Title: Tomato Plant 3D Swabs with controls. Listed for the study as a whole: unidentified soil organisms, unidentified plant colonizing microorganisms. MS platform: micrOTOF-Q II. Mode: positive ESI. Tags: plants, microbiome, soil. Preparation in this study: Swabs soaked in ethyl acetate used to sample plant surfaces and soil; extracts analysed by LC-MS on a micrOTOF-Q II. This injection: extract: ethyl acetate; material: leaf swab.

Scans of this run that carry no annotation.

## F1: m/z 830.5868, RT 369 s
150.1271 [0.14]; 231.0982 [0.19]; 249.1171 [0.07]; 259.1008 [0.17];
277.1060 [0.39]; 286.1416 [0.11]; 288.1641 [0.15]; 295.1217 [0.30];
296.1217 [0.11]; 316.1542 [0.16]; 332.1546 [0.10]; 334.1679 [0.18];
337.1339 [0.07]; 352.1740 [0.18]; 477.3123 [0.13]; 478.3204 [0.27];
484.2581 [0.09]; 486.3085 [0.12]; 487.2837 [0.08]; 546.3016 [0.07];
587.3991 [0.09]; 598.4104 [0.16]; 658.4327 [0.15]; 709.5093 [0.08];
710.5264 [0.12]; 717.4507 [0.07]; 718.4566 [0.10]; 719.4546 [0.07];
768.5449 [0.16]; 769.5440 [0.09]; 770.5522 [0.31]; 771.5569 [0.11];
773.5241 [0.12]; 826.5964 [0.15]; 828.5602 [0.27]; 830.5842 [1.00]

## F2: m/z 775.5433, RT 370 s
150.1290 [0.15]; 158.9674 [0.06]; 335.2178 [0.04]; 391.2785 [0.07];
421.1420 [0.05]; 439.1599 [0.03]; 440.1512 [0.03]; 464.2777 [0.03];
477.2165 [0.05]; 533.2683 [0.10]; 534.3032 [0.08]; 551.2779 [0.14];
552.2830 [0.04]; 589.3307 [0.07]; 645.3947 [0.09]; 646.3995 [0.06];
649.4723 [0.05]; 663.4081 [0.27]; 664.4107 [0.14]; 665.4153 [0.06];
701.4580 [0.04]; 771.4898 [0.04]; 771.6232 [0.04]; 772.5499 [0.03];
773.0460 [0.06]; 773.5638 [0.05]; 775.5332 [1.00]

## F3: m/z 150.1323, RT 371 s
120.0844 [0.01]; 134.0981 [0.09]; 135.1059 [0.44]; 136.1093 [0.05];
150.1303 [1.00]

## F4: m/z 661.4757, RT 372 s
179.0723 [0.02]; 197.0826 [0.01]; 207.0678 [0.02]; 225.0790 [0.05];
226.0829 [0.01]; 265.0728 [0.01]; 325.0910 [0.01]; 377.1972 [0.05];
378.1998 [0.02]; 419.2036 [0.01]; 434.2542 [0.01]; 437.2170 [0.05];
438.2224 [0.02]; 489.3204 [0.06]; 490.3202 [0.02]; 546.3789 [0.02];
547.3852 [0.01]; 549.3427 [0.24]; 550.3455 [0.06]; 551.3467 [0.02];
601.4448 [0.07]; 602.4502 [0.04]; 603.4513 [0.01]; 658.5036 [0.07];
659.5082 [0.04]; 661.4696 [1.00]

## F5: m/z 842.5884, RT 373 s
254.1551 [0.09]; 255.1489 [0.03]; 272.1678 [0.08]; 273.1587 [0.05];
282.1504 [0.13]; 283.1517 [0.03]; 300.1625 [0.16]; 301.1657 [0.05];
310.1447 [0.03]; 318.1736 [0.14]; 319.1665 [0.04]; 328.1567 [0.09];
329.1596 [0.03]; 346.1700 [0.33]; 347.1711 [0.07]; 364.1782 [0.06];
386.1592 [0.06]; 446.1779 [0.03]; 498.2843 [0.16]; 499.2861 [0.06];
558.3032 [0.10]; 559.3069 [0.03]; 610.4074 [0.18]; 611.4114 [0.07];
670.4315 [0.23]; 671.4379 [0.08]; 722.5354 [0.08]; 723.5385 [0.04];
724.5447 [0.03]; 730.4518 [0.07]; 731.4517 [0.05]; 761.6120 [0.03];
782.5566 [0.31]; 783.5735 [0.23]; 784.5774 [0.07]; 842.5786 [1.00]

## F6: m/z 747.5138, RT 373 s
133.0993 [0.03]; 177.0917 [0.03]; 189.0959 [0.03]; 205.0890 [0.19];
206.0938 [0.03]; 223.0967 [0.05]; 233.0856 [0.15]; 251.0952 [1.00];
252.0983 [0.14]; 269.1051 [0.16]; 270.1067 [0.03]; 308.1564 [0.03];
311.1070 [0.03]; 319.1913 [0.04]; 403.2122 [0.06]; 460.2709 [0.04];
463.2290 [0.08]; 515.3427 [0.04]; 572.3892 [0.04]; 573.3986 [0.04];
575.3554 [0.13]; 576.3702 [0.06]; 627.4598 [0.03]; 632.4168 [0.07];
633.4121 [0.04]; 635.3859 [0.07]; 636.4011 [0.03]; 666.5309 [0.03];
684.5220 [0.07]; 685.5212 [0.05]; 687.4830 [0.22]; 688.4955 [0.13];
689.4984 [0.05]; 744.5419 [0.36]; 745.5447 [0.17]; 747.5074 [0.56]

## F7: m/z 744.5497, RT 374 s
189.0931 [0.06]; 195.0647 [0.06]; 205.0873 [0.25]; 233.0857 [0.12];
244.1394 [0.04]; 251.0938 [1.00]; 252.0985 [0.11]; 269.1034 [0.09];
290.1404 [0.05]; 308.1508 [0.05]; 311.1169 [0.04]; 319.1975 [0.08];
403.2156 [0.05]; 458.2570 [0.04]; 460.2633 [0.14]; 463.2306 [0.12];
520.2902 [0.04]; 570.3746 [0.10]; 572.3940 [0.17]; 573.4037 [0.04];
575.3597 [0.13]; 576.3646 [0.03]; 630.3980 [0.07]; 632.4150 [0.11];
633.4173 [0.07]; 635.3753 [0.05]; 666.5174 [0.04]; 682.5087 [0.13];
683.5050 [0.07]; 684.5155 [0.18]; 685.5259 [0.05]; 686.5254 [0.04];
687.4776 [0.31]; 688.4937 [0.07]; 742.5242 [0.18]; 744.5411 [0.72]

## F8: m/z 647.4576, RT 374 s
138.0664 [0.07]; 150.1314 [0.18]; 363.1696 [0.05]; 378.2430 [0.04];
423.2018 [0.19]; 474.2866 [0.05]; 475.3091 [0.09]; 476.3028 [0.05];
478.3125 [0.04]; 535.3386 [0.19]; 537.3493 [0.09]; 581.3914 [0.06];
586.4665 [0.07]; 587.4362 [0.19]; 589.4510 [0.06]; 605.4142 [0.09];
645.4988 [0.05]; 647.4529 [1.00]

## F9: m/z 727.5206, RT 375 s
601.4413 [0.04]; 658.5027 [0.13]; 659.5028 [0.04]; 661.4682 [1.00];
662.4714 [0.25]; 663.4749 [0.04]; 724.8340 [0.09]; 725.1735 [0.07];
725.5056 [0.09]; 725.8337 [0.03]; 727.5143 [0.36]

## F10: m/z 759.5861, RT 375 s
228.1394 [0.04]; 246.1518 [0.05]; 247.1462 [0.03]; 256.1360 [0.14];
257.1383 [0.02]; 274.1467 [0.15]; 275.1490 [0.05]; 292.1578 [0.07];
293.1552 [0.03]; 302.1431 [0.10]; 303.1428 [0.05]; 317.1752 [0.09];
318.1786 [0.02]; 320.1509 [0.41]; 321.1552 [0.10]; 360.1419 [0.08];
361.1471 [0.03]; 472.2663 [0.31]; 473.2711 [0.10]; 532.2881 [0.04];
533.3005 [0.02]; 535.3193 [0.04]; 584.3937 [0.43]; 585.3925 [0.23];
586.4034 [0.03]; 644.4166 [0.18]; 645.4178 [0.09]; 646.4172 [0.04];
647.4521 [0.07]; 648.4589 [0.02]; 696.5190 [0.38]; 697.5216 [0.19];
698.5278 [0.06]; 756.5418 [1.00]; 757.5458 [0.77]; 759.5760 [0.23]

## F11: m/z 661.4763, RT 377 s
133.0654 [0.01]; 151.0765 [0.01]; 161.0622 [0.02]; 179.0726 [0.03];
189.0566 [0.01]; 197.0862 [0.01]; 207.0665 [0.04]; 225.0795 [0.17];
226.0816 [0.02]; 243.0885 [0.01]; 265.0712 [0.01]; 317.1716 [0.01];
322.1229 [0.01]; 377.1959 [0.07]; 378.1980 [0.01]; 416.2396 [0.01];
419.2032 [0.01]; 434.2530 [0.02]; 435.2527 [0.01]; 437.2161 [0.03];
488.3078 [0.01]; 489.3189 [0.14]; 490.3217 [0.04]; 491.3299 [0.01];
546.3741 [0.07]; 547.3798 [0.03]; 548.3777 [0.01]; 549.3402 [0.17];
550.3434 [0.06]; 551.3450 [0.01]; 601.4451 [0.20]; 602.4478 [0.07];
603.4547 [0.02]; 658.5029 [0.22]; 659.5059 [0.15]; 661.4673 [1.00]

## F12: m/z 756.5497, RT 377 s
228.1393 [0.08]; 229.1301 [0.04]; 246.1521 [0.19]; 247.1459 [0.05];
256.1338 [0.27]; 257.1361 [0.05]; 274.1465 [0.30]; 284.1308 [0.06];
292.1555 [0.09]; 302.1400 [0.16]; 303.1447 [0.05]; 317.1740 [0.09];
320.1499 [0.75]; 321.1533 [0.14]; 322.1539 [0.04]; 338.1593 [0.05];
360.1425 [0.25]; 420.1606 [0.06]; 472.2640 [0.74]; 473.2686 [0.20];
474.2737 [0.04]; 501.3147 [0.13]; 532.2858 [0.13]; 533.2902 [0.05];
584.3901 [0.87]; 585.3939 [0.34]; 586.4017 [0.06]; 644.4123 [0.53];
645.4152 [0.22]; 646.4190 [0.05]; 647.4456 [0.06]; 696.5164 [1.00];
697.5179 [0.42]; 698.5249 [0.11]; 753.4678 [0.04]; 754.4728 [0.05]

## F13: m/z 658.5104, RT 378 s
161.0613 [0.12]; 179.0753 [0.13]; 197.0852 [0.05]; 207.0693 [0.17];
225.0780 [0.96]; 243.0930 [0.05]; 265.0733 [0.09]; 304.1163 [0.04];
322.1259 [0.13]; 325.0912 [0.03]; 337.1936 [0.06]; 351.1881 [0.03];
377.1919 [0.41]; 378.1925 [0.05]; 414.2187 [0.03]; 416.2406 [0.08];
419.1943 [0.07]; 432.2288 [0.08]; 434.2495 [0.38]; 435.2479 [0.05];
437.2132 [0.24]; 445.3247 [0.04]; 463.2914 [0.03]; 489.3179 [0.63];
490.3228 [0.06]; 544.3615 [0.10]; 545.3640 [0.05]; 546.3731 [0.73];
547.3781 [0.28]; 548.3864 [0.05]; 549.3391 [1.00]; 550.3415 [0.17];
551.3436 [0.03]; 601.4417 [0.90]; 602.4434 [0.14]; 656.4824 [0.26]

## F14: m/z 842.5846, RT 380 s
150.1306 [0.11]; 245.1527 [0.11]; 272.1697 [0.16]; 282.1501 [0.19];
288.1380 [0.10]; 300.1577 [0.29]; 301.1596 [0.19]; 305.1529 [0.12];
306.1603 [0.09]; 318.1686 [0.11]; 323.1620 [0.13]; 328.1459 [0.21];
346.1682 [0.36]; 347.1639 [0.13]; 406.1465 [0.09]; 498.2931 [0.14];
541.3967 [0.14]; 558.3049 [0.14]; 601.4109 [0.13]; 602.4072 [0.12];
610.4084 [0.14]; 611.4232 [0.15]; 649.4760 [0.15]; 670.4238 [0.25];
671.4439 [0.16]; 672.4730 [0.11]; 722.5405 [0.12]; 730.4422 [0.13];
731.4782 [0.22]; 732.4848 [0.14]; 761.6154 [0.12]; 762.6106 [0.16];
782.5585 [0.27]; 783.5829 [0.79]; 784.5858 [0.47]; 842.5777 [1.00]

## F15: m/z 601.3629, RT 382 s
329.1769 [1.00]; 537.4024 [0.42]; 538.3948 [0.71]; 599.5652 [0.28]

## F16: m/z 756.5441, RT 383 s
135.1006 [0.06]; 150.1283 [1.00]; 151.1311 [0.28]; 246.1523 [0.07];
247.1416 [0.06]; 256.1390 [0.06]; 274.1485 [0.10]; 284.1319 [0.08];
292.1602 [0.08]; 293.1586 [0.08]; 302.1377 [0.15]; 320.1528 [0.49];
360.1453 [0.22]; 361.1361 [0.05]; 399.2437 [0.05]; 405.1801 [0.06];
420.1562 [0.06]; 421.1671 [0.05]; 423.2020 [0.07]; 454.2534 [0.10];
472.2672 [0.32]; 473.2720 [0.06]; 514.2682 [0.15]; 532.2827 [0.15];
533.2815 [0.11]; 535.3251 [0.19]; 584.3948 [0.61]; 585.3954 [0.23];
644.4113 [0.70]; 645.4210 [0.32]; 646.4056 [0.08]; 647.4490 [0.52];
648.4388 [0.09]; 696.5131 [0.65]; 697.5201 [0.31]; 698.5076 [0.14]

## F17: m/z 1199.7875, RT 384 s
219.1799 [0.02]; 558.3504 [0.01]; 563.2274 [0.01]; 670.4969 [0.01];
671.4958 [0.01]; 675.3680 [0.01]; 676.3796 [0.01]; 703.4191 [0.01];
731.4076 [0.01]; 785.3593 [0.01]; 786.3820 [0.01]; 899.6088 [0.03];
900.6086 [0.01]; 901.5969 [0.01]; 921.5774 [0.08]; 922.5846 [0.05];
923.5958 [0.02]; 1175.4969 [0.01]; 1193.9355 [0.01]; 1194.4481 [0.01];
1196.5330 [0.01]; 1196.7667 [0.01]; 1197.7493 [0.04]; 1199.7703 [1.00]

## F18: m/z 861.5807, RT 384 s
150.1299 [0.05]; 212.1183 [0.19]; 215.1077 [0.06]; 241.0933 [0.06];
243.1025 [0.06]; 259.1015 [0.07]; 261.1105 [0.11]; 269.0865 [0.07];
277.1099 [0.05]; 287.0910 [0.18]; 289.1030 [0.07]; 305.1194 [0.14];
311.1110 [0.14]; 315.0946 [0.07]; 323.1136 [0.05]; 333.1017 [0.05];
351.1053 [0.22]; 352.0985 [0.06]; 561.3063 [0.06]; 577.2974 [0.13];
578.2977 [0.05]; 633.3577 [0.12]; 689.4228 [0.41]; 690.4328 [0.10];
691.4296 [0.09]; 745.4876 [0.12]; 746.4791 [0.08]; 749.4476 [0.09];
750.4472 [0.07]; 801.5479 [0.44]; 802.5540 [0.25]; 803.5632 [0.28];
804.5582 [0.09]; 858.6057 [0.21]; 859.6169 [0.17]; 861.5702 [1.00]

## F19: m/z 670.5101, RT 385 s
316.1137 [0.03]; 334.1268 [0.12]; 335.1292 [0.02]; 428.2351 [0.10];
446.2502 [0.45]; 447.2513 [0.12]; 448.2552 [0.03]; 558.3719 [1.00];
559.3784 [0.32]; 560.3749 [0.07]

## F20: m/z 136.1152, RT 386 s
120.0823 [0.06]; 121.0889 [0.34]; 122.0937 [0.04]; 134.0975 [0.14];
136.1126 [1.00]

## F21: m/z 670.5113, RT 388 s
316.1158 [0.03]; 334.1271 [0.15]; 428.2449 [0.08]; 429.2440 [0.02];
446.2504 [0.56]; 447.2480 [0.15]; 558.3749 [1.00]; 559.3770 [0.43];
560.3874 [0.07]; 601.3547 [0.09]; 667.1293 [0.07]

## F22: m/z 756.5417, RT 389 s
150.1284 [0.92]; 302.1454 [0.27]; 320.1617 [0.26]; 535.3784 [0.16];
553.3815 [0.31]; 575.4141 [1.00]; 576.4318 [0.68]; 644.4122 [0.24];
645.4415 [0.44]; 646.4420 [0.18]; 647.4362 [0.57]; 677.0311 [0.23];
696.5205 [0.21]; 697.4971 [0.21]; 712.4415 [0.19]; 752.7556 [0.17];
753.9871 [0.29]

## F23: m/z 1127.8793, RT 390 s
351.1830 [0.02]; 463.2993 [0.16]; 464.3085 [0.03]; 465.3049 [0.03];
516.3269 [0.02]; 575.4260 [1.00]; 576.4241 [0.38]; 577.4286 [0.14];
1125.7239 [0.03]

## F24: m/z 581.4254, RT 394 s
136.1212 [0.03]; 263.1971 [0.08]; 291.2373 [0.11]; 298.3167 [0.03];
312.1814 [0.06]; 313.1829 [0.94]; 313.3209 [0.04]; 314.1846 [0.19];
315.1938 [0.05]; 341.2136 [1.00]; 342.2147 [0.33]; 343.2231 [0.04];
346.1327 [0.03]; 474.3145 [0.04]; 513.3948 [0.05]; 539.4007 [0.05];
577.4312 [0.04]; 578.4351 [0.08]; 578.6733 [0.04]; 579.4568 [0.08];
581.4175 [0.70]

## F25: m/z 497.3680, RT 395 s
158.9613 [0.03]; 226.9548 [0.01]; 261.1749 [0.01]; 329.1729 [0.03];
330.1817 [0.01]; 494.5488 [0.02]; 495.4042 [0.02]; 497.3645 [1.00]

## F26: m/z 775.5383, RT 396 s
150.1301 [0.05]; 175.0776 [0.03]; 194.0856 [0.02]; 195.1260 [0.02];
221.0804 [0.05]; 267.0909 [0.11]; 268.0881 [0.05]; 285.0980 [0.08];
335.2185 [0.03]; 391.2828 [0.03]; 421.1632 [0.02]; 477.2081 [0.04];
493.2701 [0.02]; 496.2279 [0.04]; 533.2687 [0.03]; 551.2733 [0.15];
552.2814 [0.05]; 553.2903 [0.02]; 589.3256 [0.07]; 603.3618 [0.02];
605.3892 [0.06]; 606.3883 [0.02]; 607.3459 [0.06]; 608.3441 [0.02];
663.4038 [0.39]; 664.4075 [0.12]; 665.4178 [0.04]; 715.5219 [0.02];
717.5135 [0.11]; 718.5264 [0.04]; 719.4879 [0.04]; 722.5044 [0.02];
772.5757 [0.03]; 773.0581 [0.03]; 773.5981 [0.02]; 775.5280 [1.00]

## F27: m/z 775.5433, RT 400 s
212.1141 [0.04]; 249.0754 [0.08]; 265.0735 [0.05]; 267.0891 [0.19];
279.1407 [0.04]; 283.0853 [0.05]; 335.2228 [0.05]; 379.1301 [0.06];
391.2861 [0.06]; 433.2502 [0.04]; 439.1483 [0.06]; 477.2058 [0.09];
491.2681 [0.05]; 492.2643 [0.03]; 495.2227 [0.07]; 550.3326 [0.04];
551.2811 [0.12]; 552.2825 [0.04]; 553.3258 [0.05]; 561.3340 [0.03];
589.3181 [0.04]; 605.4109 [0.09]; 607.3571 [0.08]; 663.4092 [0.26];
664.4034 [0.15]; 665.4163 [0.08]; 666.4253 [0.08]; 713.5728 [0.04];
715.5150 [0.05]; 716.4951 [0.04]; 717.5358 [0.13]; 718.5401 [0.06];
769.6678 [0.04]; 772.5514 [0.04]; 773.5902 [0.06]; 775.5363 [1.00]

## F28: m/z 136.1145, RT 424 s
120.0807 [0.05]; 121.0914 [0.33]; 122.0937 [0.09]; 134.0934 [0.09];
136.1116 [1.00]

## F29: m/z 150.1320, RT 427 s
120.0815 [0.03]; 134.0978 [0.11]; 135.1060 [0.48]; 136.1089 [0.05];
150.1304 [1.00]

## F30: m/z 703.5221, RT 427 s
286.1444 [0.01]; 304.1595 [0.01]; 322.1688 [0.01]; 349.1239 [0.01];
350.1636 [0.01]; 367.1396 [0.02]; 405.1884 [0.01]; 423.2010 [0.01];
434.2956 [0.01]; 461.2557 [0.02]; 479.2608 [0.10]; 480.2671 [0.03];
535.3226 [0.01]; 591.3883 [0.27]; 592.3897 [0.10]; 593.3950 [0.02];
594.3957 [0.01]; 647.4517 [0.01]; 703.5153 [1.00]

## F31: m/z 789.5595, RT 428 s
187.0755 [0.07]; 205.0918 [0.04]; 207.1092 [0.05]; 233.0836 [0.12];
234.0837 [0.11]; 235.1034 [0.10]; 251.0941 [0.13]; 252.0958 [0.05];
261.0775 [0.14]; 262.0773 [0.04]; 279.0890 [0.81]; 280.0958 [0.18];
297.0984 [0.33]; 298.0964 [0.06]; 335.1434 [0.05]; 353.1585 [0.07];
361.2273 [0.12]; 393.1527 [0.09]; 505.2737 [0.15]; 506.2776 [0.07];
547.2827 [0.04]; 548.3994 [0.08]; 565.2956 [0.04]; 617.4089 [0.22];
618.4050 [0.08]; 619.4088 [0.04]; 673.4673 [0.07]; 674.4557 [0.06];
677.4238 [0.12]; 678.4380 [0.04]; 679.4418 [0.04]; 729.5276 [0.29];
730.5332 [0.14]; 786.5859 [0.08]; 787.5923 [0.06]; 789.5518 [1.00]

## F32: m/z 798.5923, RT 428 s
150.1312 [0.03]; 163.0018 [0.02]; 388.1339 [0.02]; 420.4337 [0.02];
444.2037 [0.05]; 445.2036 [0.01]; 462.2145 [0.06]; 463.2182 [0.03];
500.2561 [0.02]; 501.2772 [0.02]; 518.2802 [0.03]; 546.3622 [0.01];
556.3259 [0.05]; 557.3313 [0.01]; 558.2305 [0.01]; 574.3353 [0.28];
575.3380 [0.13]; 576.3475 [0.02]; 630.3955 [0.01]; 631.4083 [0.03];
686.4658 [0.29]; 687.4641 [0.18]; 688.4759 [0.04]; 689.4919 [0.01];
709.6646 [0.02]; 738.5836 [0.01]; 742.5373 [0.02]; 793.5251 [0.01];
798.5883 [1.00]

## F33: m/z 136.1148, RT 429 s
120.0842 [0.04]; 121.0250 [0.06]; 121.0919 [0.32]; 122.0871 [0.08];
134.0958 [0.06]; 136.1146 [1.00]

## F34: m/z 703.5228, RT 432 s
276.1637 [0.01]; 286.1435 [0.01]; 304.1559 [0.01]; 322.1650 [0.02];
323.1706 [0.01]; 349.1240 [0.01]; 350.1554 [0.01]; 367.1365 [0.01];
434.2882 [0.01]; 461.2484 [0.02]; 462.2749 [0.01]; 479.2596 [0.10];
480.2640 [0.03]; 591.3868 [0.28]; 592.3873 [0.10]; 593.3900 [0.02];
647.4415 [0.01]; 703.5135 [1.00]

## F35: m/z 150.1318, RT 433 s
120.0788 [0.01]; 134.0976 [0.12]; 135.1054 [0.49]; 136.1081 [0.06];
150.1293 [1.00]

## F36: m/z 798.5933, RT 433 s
388.1424 [0.04]; 406.1463 [0.02]; 434.2213 [0.02]; 444.1960 [0.06];
445.2144 [0.03]; 462.2106 [0.13]; 463.2092 [0.04]; 500.2606 [0.04];
501.2888 [0.02]; 518.2890 [0.02]; 556.3189 [0.03]; 557.3339 [0.02];
574.3347 [0.26]; 575.3420 [0.09]; 612.4167 [0.01]; 630.4102 [0.02];
677.4518 [0.02]; 686.4669 [0.40]; 687.4622 [0.13]; 688.4687 [0.06];
728.0195 [0.02]; 743.5719 [0.01]; 798.5851 [1.00]

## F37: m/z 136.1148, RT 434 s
120.0796 [0.05]; 121.0903 [0.50]; 122.0932 [0.07]; 134.0974 [0.07];
136.1139 [1.00]

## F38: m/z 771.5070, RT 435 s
189.9530 [0.07]; 400.3106 [0.05]; 479.2560 [0.11]; 480.2690 [0.07];
497.5526 [0.07]; 535.3199 [0.06]; 537.3964 [0.14]; 591.3882 [0.32];
592.4003 [0.13]; 593.3960 [0.07]; 647.4625 [0.08]; 703.5231 [1.00];
704.5211 [0.45]; 705.5185 [0.24]

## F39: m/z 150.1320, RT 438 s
120.0811 [0.03]; 134.0961 [0.09]; 135.1047 [0.46]; 136.1063 [0.05];
150.1287 [1.00]

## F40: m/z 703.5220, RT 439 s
286.1439 [0.06]; 304.1594 [0.04]; 322.1683 [0.08]; 350.1628 [0.04];
351.1508 [0.02]; 434.2835 [0.05]; 435.2893 [0.03]; 439.2041 [0.03];
462.2752 [0.03]; 479.2632 [0.10]; 480.2747 [0.05]; 495.2647 [0.04];
514.4394 [0.02]; 535.3171 [0.03]; 543.1969 [0.02]; 551.3344 [0.03];
574.4157 [0.02]; 591.3846 [0.27]; 592.3946 [0.18]; 647.4503 [0.03];
663.4350 [0.03]; 666.5575 [0.03]; 685.4490 [0.02]; 686.4742 [0.02];
701.4070 [0.02]; 703.5126 [1.00]
